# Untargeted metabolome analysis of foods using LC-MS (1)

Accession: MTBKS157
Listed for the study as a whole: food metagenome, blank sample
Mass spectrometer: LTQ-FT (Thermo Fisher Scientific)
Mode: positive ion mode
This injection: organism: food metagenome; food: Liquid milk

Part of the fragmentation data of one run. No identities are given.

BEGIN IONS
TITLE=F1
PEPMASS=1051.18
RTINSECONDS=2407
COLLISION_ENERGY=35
810.5038 2
1002.1299 6
1015.4705 5
1018.4387 36
1019.5042 3
1021.2803 5
1031.7126 6
1034.1333 3
1034.7571 100
1036.1652 3
END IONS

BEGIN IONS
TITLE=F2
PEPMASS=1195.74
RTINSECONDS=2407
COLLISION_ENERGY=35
1037.4160 4
1054.9587 4
1071.3157 47
1072.5000 3
1082.0221 6
1098.3193 98
1099.3329 3
1119.8567 10
1143.9443 3
1146.8491 100
END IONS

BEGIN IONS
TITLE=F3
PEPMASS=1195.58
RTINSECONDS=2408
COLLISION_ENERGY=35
1037.5312 8
1071.2212 55
1082.0375 3
1095.3969 5
1098.2285 91
1099.0159 5
1119.8820 11
1130.6440 3
1143.9351 4
1146.7572 100
END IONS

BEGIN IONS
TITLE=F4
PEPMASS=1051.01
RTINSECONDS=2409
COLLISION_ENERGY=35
810.3623 4
1001.9753 8
1005.0769 3
1015.4697 7
1018.3698 36
1021.4307 5
1031.7834 9
1034.6960 100
1035.9648 6
END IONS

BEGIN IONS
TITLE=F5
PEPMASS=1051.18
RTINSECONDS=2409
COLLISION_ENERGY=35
810.2257 4
1002.0482 8
1005.0005 4
1013.3406 3
1015.6528 7
1018.4363 43
1020.8374 3
1031.9222 6
1034.1511 7
1034.7687 100
END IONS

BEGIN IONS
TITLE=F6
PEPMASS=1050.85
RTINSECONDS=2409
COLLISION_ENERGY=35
810.2344 5
974.3252 3
1002.0054 8
1015.4009 7
1018.2893 43
1021.3014 6
1031.6173 8
1034.5880 100
1035.5123 13
END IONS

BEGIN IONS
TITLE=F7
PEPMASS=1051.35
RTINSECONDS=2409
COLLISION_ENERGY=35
810.6340 2
1002.1365 8
1005.1296 4
1015.7297 6
1018.4413 34
1019.3586 2
1021.4377 4
1031.7656 5
1034.7559 100
1036.9231 2
END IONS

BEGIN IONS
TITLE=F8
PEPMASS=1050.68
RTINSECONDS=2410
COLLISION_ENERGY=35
810.2780 4
996.9143 2
1001.8823 7
1015.3186 6
1018.1604 40
1018.9692 3
1021.3153 5
1031.5514 9
1034.4930 100
1035.4163 3
END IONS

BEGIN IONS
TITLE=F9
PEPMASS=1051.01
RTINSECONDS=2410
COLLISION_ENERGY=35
810.3118 4
1002.0402 6
1005.3623 2
1015.5985 5
1018.3984 37
1021.2675 5
1031.8037 8
1033.8025 4
1034.6814 100
1036.1335 3
END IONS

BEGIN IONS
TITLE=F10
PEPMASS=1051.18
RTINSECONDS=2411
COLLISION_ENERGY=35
810.1974 4
1001.9200 2
1002.5442 2
1005.0530 4
1015.5049 4
1018.4291 43
1021.5027 5
1031.7473 5
1034.7112 100
1035.8748 4
END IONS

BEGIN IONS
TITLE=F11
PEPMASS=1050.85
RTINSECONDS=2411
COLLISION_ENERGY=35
810.0625 2
1002.0022 9
1004.9639 4
1015.4482 5
1018.2661 39
1021.4280 5
1031.6685 8
1034.5699 100
1035.5090 5
1036.6387 4
END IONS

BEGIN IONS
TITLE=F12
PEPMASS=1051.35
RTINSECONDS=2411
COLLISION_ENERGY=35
810.4451 4
997.1758 3
1002.1515 4
1018.4940 49
1020.9399 3
1021.7395 3
1031.1790 3
1031.7800 7
1034.7311 100
1035.6709 4
END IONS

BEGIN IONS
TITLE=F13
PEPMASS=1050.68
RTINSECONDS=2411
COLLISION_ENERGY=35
809.9999 3
1001.8689 11
1004.8254 3
1015.3701 9
1018.1511 45
1019.0908 3
1021.3357 5
1031.5880 11
1034.4713 100
1035.3563 6
END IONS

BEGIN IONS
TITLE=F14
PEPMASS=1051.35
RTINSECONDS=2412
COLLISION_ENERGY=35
810.1414 3
1002.1581 5
1015.3635 3
1018.4943 32
1021.4720 3
1031.8047 6
1034.0326 2
1034.7607 100
END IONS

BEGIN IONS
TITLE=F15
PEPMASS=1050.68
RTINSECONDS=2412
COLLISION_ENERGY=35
810.2482 3
1001.9172 6
1015.4287 8
1018.2158 35
1021.2747 3
1031.7236 8
1034.5105 100
1035.7787 4
END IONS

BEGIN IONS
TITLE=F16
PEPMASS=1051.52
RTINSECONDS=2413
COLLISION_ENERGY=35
810.2316 3
1001.6874 2
1002.5023 2
1015.6117 6
1017.9121 3
1018.5372 38
1021.2415 3
1032.0548 6
1034.7983 100
1036.2948 3
END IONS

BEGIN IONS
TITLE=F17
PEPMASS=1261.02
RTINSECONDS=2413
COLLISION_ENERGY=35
1198.9475 3
1201.8463 4
1205.7338 10
1218.1488 4
1221.7615 41
1225.2688 11
1237.7437 14
1240.7432 6
1241.4102 100
1242.6848 3
END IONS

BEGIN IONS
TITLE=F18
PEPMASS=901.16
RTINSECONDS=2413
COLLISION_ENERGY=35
859.1364 6
870.5288 6
873.0828 49
874.1494 3
884.5384 8
887.0336 100
887.9030 5
END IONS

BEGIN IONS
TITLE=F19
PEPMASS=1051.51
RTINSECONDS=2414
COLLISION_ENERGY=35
810.1670 3
999.1296 2
1002.2562 4
1015.4889 6
1018.4921 44
1021.3799 4
1031.8158 6
1034.0958 6
1034.8511 100
1036.1805 3
END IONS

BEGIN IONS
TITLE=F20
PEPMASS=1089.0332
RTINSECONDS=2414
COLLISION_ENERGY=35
873.2778 32
954.7061 40
1028.1121 41
1029.0210 31
1033.2671 100
1054.8225 59
1061.5325 66
1070.2625 27
1073.0294 91
1074.8762 35
END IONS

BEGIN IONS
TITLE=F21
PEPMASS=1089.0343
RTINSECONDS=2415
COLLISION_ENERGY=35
954.8054 60
1028.2502 100
1029.1305 39
1033.1106 72
1054.7812 96
1058.1396 42
1061.2618 62
1070.2671 49
1073.0870 88
1075.3019 59
END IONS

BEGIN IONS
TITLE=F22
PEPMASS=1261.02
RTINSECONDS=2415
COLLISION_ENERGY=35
810.3028 6
1195.4128 5
1201.9922 9
1205.4912 6
1217.9553 4
1221.6995 31
1225.3118 16
1237.8497 10
1241.2935 100
1242.4468 3
END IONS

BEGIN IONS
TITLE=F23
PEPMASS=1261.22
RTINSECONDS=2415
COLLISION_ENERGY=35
810.2208 5
1202.1882 11
1205.6780 8
1218.2859 6
1221.7832 27
1222.6055 3
1225.4039 9
1234.4127 2
1237.9410 10
1241.3818 100
END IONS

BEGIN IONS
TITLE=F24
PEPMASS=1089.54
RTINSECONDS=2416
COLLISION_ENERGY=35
872.9260 32
954.7327 54
1027.9717 30
1028.6830 51
1033.1542 85
1049.5803 25
1054.3597 50
1055.1536 32
1061.3801 96
1073.0876 100
END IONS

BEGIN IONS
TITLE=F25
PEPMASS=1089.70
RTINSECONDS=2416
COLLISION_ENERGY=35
954.7635 56
1028.2793 63
1029.0665 47
1033.1362 73
1054.8123 92
1058.0281 44
1061.6061 100
1070.3098 49
1072.7874 90
1073.4343 55
END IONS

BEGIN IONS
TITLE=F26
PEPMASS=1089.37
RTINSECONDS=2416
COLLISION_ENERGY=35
873.2756 26
954.5917 28
1000.9379 32
1028.2814 61
1032.9946 69
1054.4417 41
1061.3430 59
1070.0652 24
1072.9448 100
1074.5797 28
END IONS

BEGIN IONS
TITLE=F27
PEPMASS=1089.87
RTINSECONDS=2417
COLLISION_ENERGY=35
873.2942 44
954.6963 25
1000.9661 39
1028.0172 28
1028.9189 41
1033.5134 83
1054.7871 55
1061.5165 99
1070.4766 30
1073.2072 100
END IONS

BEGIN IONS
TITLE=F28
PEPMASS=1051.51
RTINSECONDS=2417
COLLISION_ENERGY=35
810.2803 3
1002.1484 5
1015.6750 6
1018.4785 36
1021.5277 5
1031.7689 6
1034.8129 100
1036.9551 2
END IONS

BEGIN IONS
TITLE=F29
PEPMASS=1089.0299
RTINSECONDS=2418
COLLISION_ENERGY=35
954.7670 61
1028.2692 70
1029.3145 45
1033.0691 100
1054.5901 62
1061.3663 56
1070.3002 48
1072.6809 86
1073.3759 52
1074.6617 54
END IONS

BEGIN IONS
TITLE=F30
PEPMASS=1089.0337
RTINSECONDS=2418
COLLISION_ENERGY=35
873.2758 40
954.8453 41
1028.1804 42
1033.0198 40
1033.6229 29
1050.3467 29
1054.7599 47
1061.4954 100
1072.1895 28
1073.1873 86
END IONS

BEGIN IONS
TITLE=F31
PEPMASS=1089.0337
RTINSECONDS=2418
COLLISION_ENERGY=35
873.0696 46
954.6884 41
1028.2911 91
1032.9871 89
1054.1287 33
1055.0121 50
1056.5743 49
1061.3124 98
1070.0168 36
1073.0089 100
END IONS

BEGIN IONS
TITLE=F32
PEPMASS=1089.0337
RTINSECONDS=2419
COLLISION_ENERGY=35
873.3346 79
954.5347 74
1033.2164 100
1054.2644 69
1055.1024 58
1061.5798 79
1070.2820 80
1072.6753 74
1073.2993 77
1075.2847 53
END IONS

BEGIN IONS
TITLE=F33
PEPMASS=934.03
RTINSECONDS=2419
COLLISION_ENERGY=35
810.7268 24
826.8362 37
843.7510 27
849.3228 65
863.5212 100
873.0912 25
873.8399 33
896.1705 87
915.0829 74
917.4453 27
END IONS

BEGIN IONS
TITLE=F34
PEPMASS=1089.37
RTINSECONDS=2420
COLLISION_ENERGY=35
954.9944 29
1028.2354 63
1033.0800 49
1036.6260 25
1054.6223 100
1061.1328 89
1061.8005 30
1069.9733 26
1072.1049 47
1073.0950 75
END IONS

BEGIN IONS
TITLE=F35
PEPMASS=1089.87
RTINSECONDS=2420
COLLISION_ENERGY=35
873.1726 32
954.7437 31
1028.7410 53
1033.1503 53
1054.9851 38
1061.3740 71
1062.0450 35
1070.1400 44
1073.1521 100
1075.0273 40
END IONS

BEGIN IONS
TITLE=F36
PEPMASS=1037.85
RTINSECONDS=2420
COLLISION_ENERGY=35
810.2997 3
1002.2209 5
1004.7806 5
1005.4304 30
1008.1562 6
1018.4585 8
1021.4346 100
1022.5443 4
1023.4587 3
1024.3796 2
END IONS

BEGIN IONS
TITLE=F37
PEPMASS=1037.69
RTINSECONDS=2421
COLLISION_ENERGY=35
809.9551 3
983.7223 4
1002.4888 3
1005.0874 24
1008.2118 5
1018.3354 8
1020.1880 4
1021.3677 100
1022.4882 5
1023.6436 6
END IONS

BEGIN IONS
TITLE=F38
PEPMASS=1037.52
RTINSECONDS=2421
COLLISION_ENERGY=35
810.6394 2
1002.1862 4
1005.0159 28
1007.9905 8
1015.7480 4
1018.4641 5
1020.1545 3
1021.2819 100
1022.2590 6
1023.2209 4
END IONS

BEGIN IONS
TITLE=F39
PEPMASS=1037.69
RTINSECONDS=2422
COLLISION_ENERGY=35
810.1858 4
1002.4128 3
1005.1187 26
1008.0428 6
1018.4022 11
1019.9429 4
1021.3849 100
1022.5266 7
1023.5188 2
1024.3535 2
END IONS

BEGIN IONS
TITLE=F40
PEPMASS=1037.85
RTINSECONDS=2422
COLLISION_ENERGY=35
810.1515 5
969.9685 3
1005.0781 30
1007.8900 6
1015.6440 3
1018.1879 6
1018.8242 4
1021.4314 100
1022.3982 3
1023.2617 3
END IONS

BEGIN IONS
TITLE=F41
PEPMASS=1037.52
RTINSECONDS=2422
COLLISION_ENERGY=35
810.1035 4
983.5299 3
1002.0828 3
1005.0298 31
1006.1658 2
1007.9698 7
1018.3015 11
1020.3285 3
1021.3838 100
1023.1853 2
END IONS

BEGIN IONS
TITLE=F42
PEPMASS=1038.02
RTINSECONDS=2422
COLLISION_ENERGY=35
810.3704 4
983.6899 2
1002.3281 4
1005.1738 29
1008.1631 7
1018.5217 9
1020.2651 2
1021.4355 100
1022.5521 4
1023.9432 3
END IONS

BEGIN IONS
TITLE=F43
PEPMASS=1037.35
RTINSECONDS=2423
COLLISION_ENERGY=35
646.0564 2
810.2646 5
1001.9850 4
1004.8656 23
1007.8887 8
1018.2151 16
1019.7358 2
1021.1979 100
1022.0657 6
1023.2938 5
END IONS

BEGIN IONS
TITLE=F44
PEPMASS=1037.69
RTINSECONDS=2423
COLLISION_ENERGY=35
810.2412 6
1002.0300 4
1005.0706 31
1006.0627 3
1007.6080 3
1008.2915 3
1018.4377 13
1020.8688 24
1021.4958 100
1023.3862 5
END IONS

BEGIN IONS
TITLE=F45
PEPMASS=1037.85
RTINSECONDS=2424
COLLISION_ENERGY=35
810.2308 5
1002.2253 4
1005.1124 29
1008.1069 5
1015.5773 2
1018.4221 9
1020.2153 4
1021.4783 100
1022.9524 4
END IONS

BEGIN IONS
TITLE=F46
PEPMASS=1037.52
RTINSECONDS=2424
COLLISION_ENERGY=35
810.2400 4
1001.8032 2
1005.0789 27
1008.0168 6
1015.3901 2
1018.3594 5
1020.1738 4
1021.3297 100
1023.3607 4
END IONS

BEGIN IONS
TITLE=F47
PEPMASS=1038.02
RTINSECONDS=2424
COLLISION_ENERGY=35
810.3801 4
983.6487 3
1002.3455 5
1005.2382 30
1008.2539 3
1018.4470 7
1020.6099 6
1021.4839 100
1024.2650 2
END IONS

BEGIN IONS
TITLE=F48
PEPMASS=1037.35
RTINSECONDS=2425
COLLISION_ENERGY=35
810.1960 5
969.6722 3
974.2122 3
999.9480 3
1001.9209 3
1004.8604 32
1007.8800 6
1018.2239 8
1021.2880 100
1023.3130 5
END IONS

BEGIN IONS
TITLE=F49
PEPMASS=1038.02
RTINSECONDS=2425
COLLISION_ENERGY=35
810.2412 4
1005.2037 25
1006.2701 3
1008.2256 5
1018.3584 7
1020.2546 4
1020.8735 4
1021.4978 100
1023.1155 3
1024.0392 3
END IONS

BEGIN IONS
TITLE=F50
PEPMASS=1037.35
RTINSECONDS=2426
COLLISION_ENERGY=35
810.1562 6
1002.0565 3
1004.9115 32
1005.8605 3
1007.9604 7
1018.3228 7
1019.9209 3
1021.2288 100
1022.2224 7
1023.1963 4
END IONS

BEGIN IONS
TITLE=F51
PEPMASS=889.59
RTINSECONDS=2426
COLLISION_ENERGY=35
809.8923 3
859.0078 5
861.6409 49
864.9762 2
873.1226 13
875.6123 100
876.4564 5
877.4011 2
END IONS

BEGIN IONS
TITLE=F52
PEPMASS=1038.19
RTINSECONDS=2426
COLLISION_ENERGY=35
810.0714 2
1002.0054 3
1005.1667 24
1007.8656 4
1018.2395 7
1018.9597 3
1020.2555 5
1020.9526 9
1021.5717 100
1024.3752 3
END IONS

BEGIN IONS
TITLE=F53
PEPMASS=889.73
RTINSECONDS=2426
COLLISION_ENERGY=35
810.2198 2
859.2136 3
861.7362 35
873.2490 10
875.6671 100
876.7505 5
END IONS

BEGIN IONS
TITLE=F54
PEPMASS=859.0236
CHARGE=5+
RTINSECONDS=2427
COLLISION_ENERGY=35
746.5995 11
833.0092 11
929.9871 16
1022.3274 15
1026.7665 100
1037.7559 13
1039.6282 15
1041.0115 82
1938.2531 54
1966.9865 23
END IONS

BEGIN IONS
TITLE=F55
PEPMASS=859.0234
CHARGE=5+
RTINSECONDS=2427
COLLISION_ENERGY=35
746.3346 21
945.5190 27
1026.7133 100
1041.0681 65
1953.2975 26
1954.1654 40
1974.8964 29
1986.8868 47
1991.2736 80
1992.3210 60
END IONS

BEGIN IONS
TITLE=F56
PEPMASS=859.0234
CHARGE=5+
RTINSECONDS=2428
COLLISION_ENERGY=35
795.7593 12
945.8260 13
954.8240 17
1026.9542 100
1028.7188 12
1037.7830 12
1039.8667 12
1041.1742 91
1110.3282 13
1934.7131 20
END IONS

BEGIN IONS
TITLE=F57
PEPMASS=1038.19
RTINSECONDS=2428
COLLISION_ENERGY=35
810.5728 4
1000.1106 3
1002.1974 3
1005.2249 27
1007.9690 5
1008.6438 3
1018.5692 5
1020.6458 6
1021.5552 100
1023.2369 3
END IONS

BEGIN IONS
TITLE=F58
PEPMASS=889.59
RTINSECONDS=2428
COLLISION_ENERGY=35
809.9949 2
859.1650 3
861.6386 37
873.0921 11
875.6668 100
END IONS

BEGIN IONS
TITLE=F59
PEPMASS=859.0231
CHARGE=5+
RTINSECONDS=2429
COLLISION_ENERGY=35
746.6321 14
795.7406 15
1022.2274 14
1026.7773 100
1028.2253 14
1041.1990 78
1986.5891 20
1989.6282 28
1994.4869 15
1998.4475 34
END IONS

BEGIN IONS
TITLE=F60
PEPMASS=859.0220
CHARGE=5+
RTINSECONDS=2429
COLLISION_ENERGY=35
692.2504 14
746.6906 15
945.8808 16
954.8638 14
1026.8682 100
1028.2004 13
1037.9059 17
1041.1481 79
1928.5394 15
1997.0409 15
END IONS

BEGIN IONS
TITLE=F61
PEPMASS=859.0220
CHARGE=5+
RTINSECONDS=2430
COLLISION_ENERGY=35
1022.2184 13
1026.5933 63
1028.0730 15
1040.8711 57
1920.1625 42
1926.7433 24
1960.4679 30
1990.9354 28
1993.9188 34
1998.7180 100
END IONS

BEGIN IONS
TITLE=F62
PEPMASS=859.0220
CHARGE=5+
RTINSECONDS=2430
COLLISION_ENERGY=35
795.6439 9
833.1153 10
1026.9729 100
1037.6735 10
1040.6152 16
1041.2500 56
1109.8685 10
1837.1243 11
1972.9728 22
1987.4205 19
END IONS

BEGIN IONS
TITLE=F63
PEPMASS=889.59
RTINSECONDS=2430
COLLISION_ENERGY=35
715.7308 2
861.0268 3
861.7168 44
873.1901 8
875.6656 100
877.3329 3
END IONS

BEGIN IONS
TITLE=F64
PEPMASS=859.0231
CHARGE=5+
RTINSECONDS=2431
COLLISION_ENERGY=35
964.3438 14
1026.7300 100
1028.2451 15
1041.0686 47
1795.8585 21
1888.5364 14
1933.0702 13
1961.6359 17
1972.6584 19
1976.1863 15
END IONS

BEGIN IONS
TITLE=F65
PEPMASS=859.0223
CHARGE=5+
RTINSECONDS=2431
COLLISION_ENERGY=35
746.6015 14
954.4810 10
1022.3401 18
1026.8481 100
1027.9410 12
1037.8323 12
1041.1733 60
1846.6676 10
1966.4973 36
1984.0037 15
END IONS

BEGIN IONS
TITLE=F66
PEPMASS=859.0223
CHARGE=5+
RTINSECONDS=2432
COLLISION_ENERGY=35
746.4988 14
1026.6022 62
1040.9360 41
1946.2640 26
1957.9235 26
1972.7982 14
1976.0398 100
1978.6500 30
1986.0582 17
1992.8282 36
END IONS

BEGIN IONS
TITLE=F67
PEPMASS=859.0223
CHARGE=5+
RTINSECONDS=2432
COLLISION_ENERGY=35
945.8148 12
954.7538 12
964.2700 10
1022.3655 16
1026.9060 100
1037.8513 13
1039.9583 11
1041.1357 63
1993.7302 32
1998.3177 12
END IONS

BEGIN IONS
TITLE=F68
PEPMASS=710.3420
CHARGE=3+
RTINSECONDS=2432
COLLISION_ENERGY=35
639.2404 13
672.0134 29
676.1328 20
677.3729 23
678.0217 100
781.9605 11
903.2994 11
958.7451 10
1975.4279 20
1979.4749 12
END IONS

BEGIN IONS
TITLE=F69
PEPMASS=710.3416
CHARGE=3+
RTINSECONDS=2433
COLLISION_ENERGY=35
627.0654 12
639.1253 12
645.0361 12
671.9592 31
676.0963 25
677.3192 23
677.9233 100
837.6650 8
903.0901 9
958.3972 8
END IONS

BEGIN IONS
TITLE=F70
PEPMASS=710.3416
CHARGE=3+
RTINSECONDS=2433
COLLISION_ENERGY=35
639.2039 13
645.1401 18
661.0172 12
667.0080 13
672.0119 39
676.1613 28
677.6732 100
678.2993 80
903.2250 12
1992.8103 12
END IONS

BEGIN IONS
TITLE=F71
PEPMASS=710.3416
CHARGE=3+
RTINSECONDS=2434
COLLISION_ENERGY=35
639.4576 10
644.9241 7
661.0644 7
667.0425 7
672.2099 22
676.0877 16
677.3278 18
678.1202 100
837.6596 10
958.6835 8
END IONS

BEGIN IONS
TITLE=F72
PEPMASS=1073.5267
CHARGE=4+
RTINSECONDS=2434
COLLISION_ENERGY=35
1040.4369 55
1110.3228 62
1202.1073 58
1387.5079 93
1882.1461 100
1919.0696 58
1958.6532 75
1986.3956 54
1991.8176 76
1999.0516 98
END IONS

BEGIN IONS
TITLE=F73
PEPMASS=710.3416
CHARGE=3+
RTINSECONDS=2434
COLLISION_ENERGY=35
627.1690 6
639.3515 10
645.0420 9
667.1099 7
671.6448 9
672.3170 15
676.1357 19
677.3261 15
678.1782 100
903.2042 6
END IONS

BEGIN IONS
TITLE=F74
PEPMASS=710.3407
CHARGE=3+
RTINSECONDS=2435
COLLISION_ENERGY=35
639.1500 9
645.1514 11
671.8480 14
675.9451 11
676.5995 9
677.9431 100
837.6791 9
903.2399 9
958.6013 11
1964.6493 11
END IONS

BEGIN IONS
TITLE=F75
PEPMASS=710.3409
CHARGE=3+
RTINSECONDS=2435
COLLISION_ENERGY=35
639.2533 8
645.0029 8
672.0509 20
675.8734 13
677.8660 100
782.1080 6
837.6301 7
903.1457 8
958.5954 8
1955.2218 6
END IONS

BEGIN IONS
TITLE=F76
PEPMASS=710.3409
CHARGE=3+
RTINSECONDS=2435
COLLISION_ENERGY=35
627.1165 6
639.2499 7
645.2451 10
671.7048 11
672.4188 11
676.1250 21
677.2795 14
678.0952 100
782.2001 5
837.6995 7
END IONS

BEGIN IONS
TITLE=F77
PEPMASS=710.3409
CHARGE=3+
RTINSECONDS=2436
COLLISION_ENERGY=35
639.4189 11
645.1839 10
660.9330 8
672.1033 23
676.1923 18
677.3552 15
678.2187 100
782.4144 7
837.7742 7
1984.6980 17
END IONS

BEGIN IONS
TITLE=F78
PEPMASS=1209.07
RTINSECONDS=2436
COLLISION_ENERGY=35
1050.7714 3
1068.5792 6
1084.6199 36
1095.2200 17
1111.6042 100
1133.0391 15
1143.8138 14
1157.2061 2
1160.1653 91
1162.6456 3
END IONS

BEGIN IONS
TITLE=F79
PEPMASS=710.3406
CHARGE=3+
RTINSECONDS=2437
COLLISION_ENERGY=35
627.0490 11
639.3070 10
645.0303 7
671.8863 28
676.0980 20
677.2687 15
677.8828 100
782.1523 9
837.5856 10
1942.7053 9
END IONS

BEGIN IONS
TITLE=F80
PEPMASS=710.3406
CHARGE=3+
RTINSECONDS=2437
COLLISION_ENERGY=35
627.1346 8
639.1710 9
644.9727 7
672.0494 20
676.2057 17
677.3922 15
678.1463 100
782.2139 6
837.5878 8
958.3554 5
END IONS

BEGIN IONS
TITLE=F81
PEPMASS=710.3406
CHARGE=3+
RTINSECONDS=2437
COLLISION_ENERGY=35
639.3600 10
645.2338 8
672.0794 23
675.8693 9
676.5872 13
677.4458 12
678.1545 100
837.6451 8
903.2055 7
958.7407 6
END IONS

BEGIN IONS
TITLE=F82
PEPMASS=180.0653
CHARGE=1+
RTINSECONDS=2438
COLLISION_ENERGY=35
104.8823 100
133.8648 4
151.8433 10
162.0025 59
END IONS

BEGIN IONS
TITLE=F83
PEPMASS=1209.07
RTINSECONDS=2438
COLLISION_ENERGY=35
1050.9521 8
1052.1335 3
1068.4438 11
1084.7957 57
1095.3157 17
1111.6252 83
1112.5939 4
1133.3032 9
1160.1058 100
1160.9487 5
END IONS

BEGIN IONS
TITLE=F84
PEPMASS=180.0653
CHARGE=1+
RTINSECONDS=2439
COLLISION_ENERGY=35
104.8754 100
133.9023 6
151.7049 13
161.9478 72
END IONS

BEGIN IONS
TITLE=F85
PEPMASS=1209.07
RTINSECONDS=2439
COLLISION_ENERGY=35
1050.8000 9
1068.4404 10
1084.6636 54
1095.3325 17
1111.5935 99
1117.0430 3
1133.2841 7
1143.8840 6
1160.2017 100
1161.0186 4
END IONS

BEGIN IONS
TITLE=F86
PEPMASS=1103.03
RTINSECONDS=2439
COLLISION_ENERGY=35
1001.0608 11
1033.0598 30
1061.2761 29
1062.0193 14
1068.1467 18
1068.8148 20
1079.3665 52
1081.8948 11
1083.4556 18
1086.4631 100
END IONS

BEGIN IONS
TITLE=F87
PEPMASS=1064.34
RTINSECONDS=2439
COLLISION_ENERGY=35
1012.1682 3
1015.3936 11
1018.4318 4
1028.8262 7
1031.6763 64
1034.6711 6
1044.9912 6
1047.3062 5
1047.9875 100
1049.1912 5
END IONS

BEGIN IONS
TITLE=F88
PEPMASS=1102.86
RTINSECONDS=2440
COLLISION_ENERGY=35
1001.0480 21
1033.1399 30
1054.6179 18
1061.4719 43
1068.3489 16
1079.0715 28
1079.7316 14
1081.4019 14
1083.4404 46
1086.4890 100
END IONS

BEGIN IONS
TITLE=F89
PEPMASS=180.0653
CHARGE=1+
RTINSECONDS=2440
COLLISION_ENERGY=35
104.8692 100
133.8923 5
151.7145 12
161.9699 66
END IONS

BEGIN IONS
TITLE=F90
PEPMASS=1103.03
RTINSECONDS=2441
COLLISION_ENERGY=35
864.4697 13
1008.7567 17
1033.3639 37
1054.4939 16
1061.1675 25
1062.0206 23
1068.4169 12
1079.3312 43
1083.7078 37
1086.4836 100
END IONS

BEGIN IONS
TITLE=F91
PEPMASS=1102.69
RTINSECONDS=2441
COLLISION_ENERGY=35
913.1990 21
1032.9352 66
1036.9395 21
1061.5331 41
1068.1123 20
1070.2844 22
1079.2209 74
1080.6929 25
1083.3933 63
1086.3359 100
END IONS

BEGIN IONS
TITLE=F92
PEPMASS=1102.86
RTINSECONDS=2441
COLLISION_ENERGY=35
901.2811 17
913.1183 15
1033.0227 27
1049.8566 13
1061.4170 52
1068.1763 23
1070.2404 13
1079.2388 56
1083.4873 18
1086.4491 100
END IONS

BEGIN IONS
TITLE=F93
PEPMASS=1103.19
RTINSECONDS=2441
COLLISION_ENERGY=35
1000.7551 13
1032.8787 19
1033.7446 11
1054.8536 12
1061.0667 11
1061.9716 24
1079.0012 20
1079.7179 11
1083.8656 14
1086.5413 100
END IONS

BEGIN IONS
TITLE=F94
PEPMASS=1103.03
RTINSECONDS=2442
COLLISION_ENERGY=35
913.0132 14
1008.6237 13
1033.2681 37
1061.4551 49
1068.4224 16
1070.0112 15
1079.4960 38
1080.8606 19
1083.8345 23
1086.4775 100
END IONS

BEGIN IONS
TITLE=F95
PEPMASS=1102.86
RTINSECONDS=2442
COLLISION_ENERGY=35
913.3680 15
940.4818 12
994.7429 14
1033.2351 47
1061.4177 38
1068.2239 18
1070.2469 13
1079.1830 44
1083.2529 30
1086.5305 100
END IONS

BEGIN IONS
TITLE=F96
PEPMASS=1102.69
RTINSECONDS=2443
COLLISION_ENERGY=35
913.3368 12
1000.7557 17
1033.0460 22
1054.7173 26
1061.3481 36
1068.2803 20
1069.5503 19
1079.1506 72
1083.4662 26
1086.3853 100
END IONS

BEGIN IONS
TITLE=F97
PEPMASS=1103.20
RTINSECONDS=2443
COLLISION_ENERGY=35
1000.9232 15
1033.1807 23
1055.2236 11
1061.5789 31
1068.2950 15
1070.4170 10
1075.0485 10
1079.3755 28
1083.3357 14
1086.5924 100
END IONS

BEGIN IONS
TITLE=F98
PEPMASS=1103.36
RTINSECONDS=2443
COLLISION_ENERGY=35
1033.2383 29
1061.8409 16
1067.7927 20
1068.7209 12
1070.1334 15
1079.2386 27
1079.9764 10
1081.1958 15
1083.5620 22
1086.5582 100
END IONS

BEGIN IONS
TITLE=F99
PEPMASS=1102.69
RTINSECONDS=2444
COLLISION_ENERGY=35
994.9098 23
1033.1143 34
1055.0522 20
1056.9005 19
1061.2971 48
1067.4396 21
1079.4413 94
1080.9283 24
1083.4105 37
1086.3075 100
END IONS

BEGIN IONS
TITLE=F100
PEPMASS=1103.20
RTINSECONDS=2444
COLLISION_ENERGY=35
940.5553 18
1033.0417 34
1054.9889 27
1061.4065 41
1062.0516 24
1068.0403 20
1070.2605 17
1079.3284 80
1083.7349 27
1086.6169 100
END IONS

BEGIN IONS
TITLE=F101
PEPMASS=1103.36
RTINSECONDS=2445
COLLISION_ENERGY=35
1033.2874 32
1050.8101 16
1055.1580 22
1061.3392 31
1061.9844 20
1068.7451 26
1070.0677 19
1079.3584 48
1083.6763 63
1086.6400 100
END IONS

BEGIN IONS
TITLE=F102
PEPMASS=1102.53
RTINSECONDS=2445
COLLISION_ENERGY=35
1000.7684 18
1032.9622 37
1036.7959 18
1061.0928 11
1066.9519 14
1068.9796 21
1069.9724 12
1079.0173 37
1083.5865 13
1086.2488 100
END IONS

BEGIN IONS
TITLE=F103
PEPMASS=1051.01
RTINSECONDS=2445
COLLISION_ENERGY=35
810.1844 7
965.7476 6
1002.0791 13
1005.0353 7
1015.7426 5
1018.3887 32
1020.8037 5
1021.6039 7
1034.6891 100
1035.7375 5
END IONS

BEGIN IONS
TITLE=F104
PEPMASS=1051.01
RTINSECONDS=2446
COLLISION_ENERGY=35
809.9484 3
1001.9443 9
1004.9338 4
1015.3679 8
1018.3209 43
1020.4719 4
1021.2579 10
1031.7776 7
1034.6342 100
1035.5837 9
END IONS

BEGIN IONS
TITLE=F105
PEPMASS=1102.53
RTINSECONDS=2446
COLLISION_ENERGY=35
945.8196 27
1028.9078 34
1033.0867 59
1044.4138 34
1054.4651 46
1068.0352 27
1068.8982 34
1078.7834 38
1083.6165 56
1086.1863 100
END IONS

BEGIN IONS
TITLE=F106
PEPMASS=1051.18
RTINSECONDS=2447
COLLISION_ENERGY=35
810.4548 2
1002.2559 8
1005.4098 3
1015.8606 4
1018.4066 31
1019.4253 2
1020.4332 3
1021.3589 7
1031.9419 7
1034.7186 100
END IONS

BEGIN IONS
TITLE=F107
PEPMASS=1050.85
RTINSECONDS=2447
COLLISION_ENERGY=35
810.4174 5
929.3137 4
1001.8762 3
1014.9744 4
1018.2500 45
1021.2369 12
1026.0029 4
1031.5366 9
1034.6299 100
1036.3787 3
END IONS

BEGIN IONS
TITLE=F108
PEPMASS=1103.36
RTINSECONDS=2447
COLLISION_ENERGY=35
945.6567 14
1033.2578 24
1061.5198 21
1067.5042 18
1070.1373 36
1079.2991 35
1080.0225 13
1080.8618 14
1083.5432 13
1086.5691 100
END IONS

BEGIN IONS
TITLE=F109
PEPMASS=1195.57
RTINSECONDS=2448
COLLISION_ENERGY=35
1037.7134 7
1055.1211 5
1071.2526 36
1082.0184 6
1098.2661 77
1103.6375 4
1119.8552 19
1130.5833 8
1144.0087 4
1146.7314 100
END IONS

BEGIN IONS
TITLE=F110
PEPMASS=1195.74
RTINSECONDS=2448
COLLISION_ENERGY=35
1055.0203 3
1071.3857 57
1072.4777 3
1081.9672 13
1098.3444 100
1119.8936 11
1130.4962 6
1143.6294 4
1146.8383 91
1148.0144 5
END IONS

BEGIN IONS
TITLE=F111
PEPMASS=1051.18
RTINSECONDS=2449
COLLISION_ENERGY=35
810.2101 3
1002.0131 10
1005.0851 8
1015.4315 6
1018.3936 48
1020.5920 5
1021.5844 4
1032.1139 5
1034.6984 100
1035.7501 9
END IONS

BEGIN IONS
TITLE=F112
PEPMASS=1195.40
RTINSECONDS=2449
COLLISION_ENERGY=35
1054.8014 12
1071.1472 64
1072.0482 10
1081.9314 20
1098.1733 100
1127.4270 6
1143.8955 11
1146.6255 89
1179.2354 6
END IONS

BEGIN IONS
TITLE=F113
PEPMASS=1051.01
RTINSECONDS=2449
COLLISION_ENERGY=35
810.1918 4
996.9320 4
1002.1323 11
1015.3857 7
1018.3492 38
1020.8782 9
1021.6162 5
1031.3518 6
1034.6738 100
1035.7256 3
END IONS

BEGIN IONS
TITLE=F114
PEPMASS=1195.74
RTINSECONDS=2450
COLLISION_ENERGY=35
1055.1587 7
1071.3196 38
1072.0889 4
1082.1161 5
1098.2811 100
1099.1464 6
1119.8656 9
1130.4810 10
1146.8484 79
1147.9736 4
END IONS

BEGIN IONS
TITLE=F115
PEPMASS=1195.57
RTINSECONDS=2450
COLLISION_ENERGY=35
1055.0005 7
1071.2542 33
1072.0845 3
1082.0007 6
1098.2606 84
1103.2432 4
1119.7141 4
1130.3860 6
1146.7483 100
1147.6716 5
END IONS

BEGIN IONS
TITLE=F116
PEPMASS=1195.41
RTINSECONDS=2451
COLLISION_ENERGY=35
1054.7998 7
1062.1989 5
1071.2201 42
1081.9021 12
1098.1196 77
1099.0752 7
1103.2200 3
1134.0203 6
1146.6582 100
1178.8936 7
END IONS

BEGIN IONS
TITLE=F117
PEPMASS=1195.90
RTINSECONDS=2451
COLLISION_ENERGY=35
1037.5752 5
1054.9772 5
1071.4393 47
1082.0765 6
1098.4153 100
1099.3296 4
1119.9209 13
1130.6307 5
1146.9257 78
1148.3123 2
END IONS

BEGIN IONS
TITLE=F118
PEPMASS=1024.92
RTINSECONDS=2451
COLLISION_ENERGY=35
889.4526 40
918.4192 38
938.1914 23
959.9603 75
974.3708 30
975.5012 18
983.1541 100
987.4729 20
1008.1252 57
END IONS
